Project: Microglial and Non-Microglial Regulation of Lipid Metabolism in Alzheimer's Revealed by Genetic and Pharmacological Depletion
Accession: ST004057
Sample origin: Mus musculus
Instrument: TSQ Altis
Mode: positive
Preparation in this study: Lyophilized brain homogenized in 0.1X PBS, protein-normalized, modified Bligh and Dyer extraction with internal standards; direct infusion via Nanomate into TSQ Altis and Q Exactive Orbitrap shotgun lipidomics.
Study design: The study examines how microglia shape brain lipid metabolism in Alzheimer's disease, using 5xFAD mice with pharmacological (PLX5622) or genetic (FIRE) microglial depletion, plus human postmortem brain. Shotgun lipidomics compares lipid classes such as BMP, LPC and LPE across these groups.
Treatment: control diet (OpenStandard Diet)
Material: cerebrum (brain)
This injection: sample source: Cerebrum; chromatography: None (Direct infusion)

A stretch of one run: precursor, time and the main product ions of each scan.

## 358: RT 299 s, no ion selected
MAJOR (above 50% of base peak): 737.7108
MODERATE (15-50%): 653.5469 738.7561 819.6221
MINOR (below 15%): 607.7186 644.4180 652.1806 654.6475 656.5834 709.4951 710.4167 725.5000 735.7379 736.5878 739.7720 765.5034 792.6667 794.0388 825.8333 859.0000 892.6743

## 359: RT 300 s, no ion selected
MAJOR (above 50% of base peak): 653.5573 737.5955
MODERATE (15-50%): 654.7056 738.5336
MINOR (below 15%): 634.5837 655.3262 704.4173 709.6202 710.7972 711.6603 735.2991 736.8508 739.7064 741.8335 742.5833 765.6587 794.0035 820.4703 833.6667 845.7502 870.6750 884.2515 977.5468

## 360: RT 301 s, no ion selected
MAJOR (above 50% of base peak): 737.5889
MODERATE (15-50%): 653.5618 736.6429 738.6331
MINOR (below 15%): 652.6596 654.4800 709.6685 735.6442 739.5317 766.8279 793.8450 817.5854 818.7395 820.6841 887.7503 914.8481

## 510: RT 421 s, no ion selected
MAJOR (above 50% of base peak): 680.4493 766.5731
MODERATE (15-50%): 681.4724 740.5405 767.5735 788.5415 789.5505 794.6065 812.6348 813.5691 814.5943 816.6154 817.6149 840.5850
MINOR (below 15%): 653.4739 679.4883 682.4981 737.5561 738.5901 739.5977 741.5775 765.5721 768.5767 769.6238 790.5474 791.5783 792.6251 793.7374 795.6132 811.5355 815.5643 818.7673 838.5883 839.5952 841.5688 842.5684

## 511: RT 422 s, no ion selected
MAJOR (above 50% of base peak): 680.4462 766.5729 812.5605
MODERATE (15-50%): 681.4464 740.5491 767.6573 788.5709 789.5558 794.6114 813.5671 814.5934 816.5825 840.6030
MINOR (below 15%): 653.4383 679.5081 682.4418 737.5724 738.5809 739.5772 741.5869 764.5815 765.6198 768.6735 787.5297 790.5352 792.5919 793.6877 795.6321 811.5377 815.6108 817.6210 818.5829 838.6191 839.6501 841.5984 842.6175

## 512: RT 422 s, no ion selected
MAJOR (above 50% of base peak): 680.4321 766.5705 788.5626
MODERATE (15-50%): 681.5010 740.5435 767.5722 768.5757 789.5565 794.5741 812.5277 813.5367 814.5545 816.5784 817.5933 840.6046
MINOR (below 15%): 679.5513 682.5441 737.5760 738.6538 739.5352 741.5898 764.6132 765.6086 769.6394 782.6319 787.4509 790.6028 792.6223 793.6182 795.6357 815.5649 818.5985 838.6325 839.6277 841.6296 842.6359

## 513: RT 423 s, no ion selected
MAJOR (above 50% of base peak): 680.4551 766.6588
MODERATE (15-50%): 681.4316 740.5593 767.6655 768.6026 788.5524 789.6630 794.6169 812.5479 813.5671 816.5961 817.5920 840.5966
MINOR (below 15%): 653.4954 679.3995 682.5029 737.5288 738.5544 739.5692 741.5537 764.4773 765.5731 787.5837 790.6733 792.5322 793.5591 795.5981 811.6119 814.5729 815.5383 818.6184 838.5374 839.6245 841.6022 842.6452

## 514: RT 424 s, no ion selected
MAJOR (above 50% of base peak): 680.4540 766.5713
MODERATE (15-50%): 681.4502 740.5391 767.6012 768.5622 788.6514 789.5635 794.6100 812.5662 813.6176 814.5908 816.5889 817.6267 840.6056
MINOR (below 15%): 653.4042 679.4465 682.5321 737.6320 738.5789 739.6056 741.5123 764.6181 765.5751 769.6522 787.6276 790.6672 792.6928 793.6675 795.6189 815.5679 818.5997 838.6288 839.5922 841.6031 842.5939

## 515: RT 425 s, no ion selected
MAJOR (above 50% of base peak): 680.4439 766.5869
MODERATE (15-50%): 681.4544 740.5500 767.6044 788.5571 789.5206 794.6203 812.5842 813.6508 814.6859 816.5885 817.6247 840.5705
MINOR (below 15%): 653.5576 679.4504 682.5175 737.5684 738.5773 739.5904 741.5967 764.4943 765.5892 768.5736 769.6745 787.5718 790.5359 792.5841 793.6111 795.7128 811.6025 815.5602 818.6182 838.5662 839.5481 841.5855

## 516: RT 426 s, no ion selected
MAJOR (above 50% of base peak): 680.4456 766.5780 812.5530
MODERATE (15-50%): 681.4373 740.5723 767.5788 788.5458 789.6166 794.6257 813.5682 814.5934 816.5834 817.6266 840.6120
MINOR (below 15%): 653.5109 679.4615 682.5220 737.5501 738.5704 739.5665 741.5845 764.5688 765.5878 768.6783 787.6050 790.5540 792.5945 793.6313 795.6227 811.5319 815.6123 818.5780 838.5812 839.6017 841.5840 842.5970

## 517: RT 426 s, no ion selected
MAJOR (above 50% of base peak): 680.4435 766.5723
MODERATE (15-50%): 681.4417 740.5606 767.6000 768.5588 788.5475 789.5574 794.6129 812.5437 813.5756 814.6063 816.5844 817.5892 840.6163
MINOR (below 15%): 653.5618 679.4512 682.4805 737.5914 738.5911 739.6058 741.5626 764.5528 765.5696 790.6148 791.6564 792.5662 793.5750 795.6288 811.5707 815.5352 818.5564 838.6360 839.5930 841.6107 842.6229

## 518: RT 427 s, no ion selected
MAJOR (above 50% of base peak): 680.4382 766.5953
MODERATE (15-50%): 681.4372 740.5835 767.5725 768.5969 788.5591 789.5818 794.6180 812.5684 813.5815 814.6447 816.5893 817.5832 840.6211
MINOR (below 15%): 653.4618 679.5172 682.4385 737.5515 738.5699 739.5978 741.5558 764.5689 765.5447 769.5944 790.6264 792.6963 793.6270 795.6100 811.5308 815.5905 818.6185 838.5651 839.6158 841.6229 842.5591
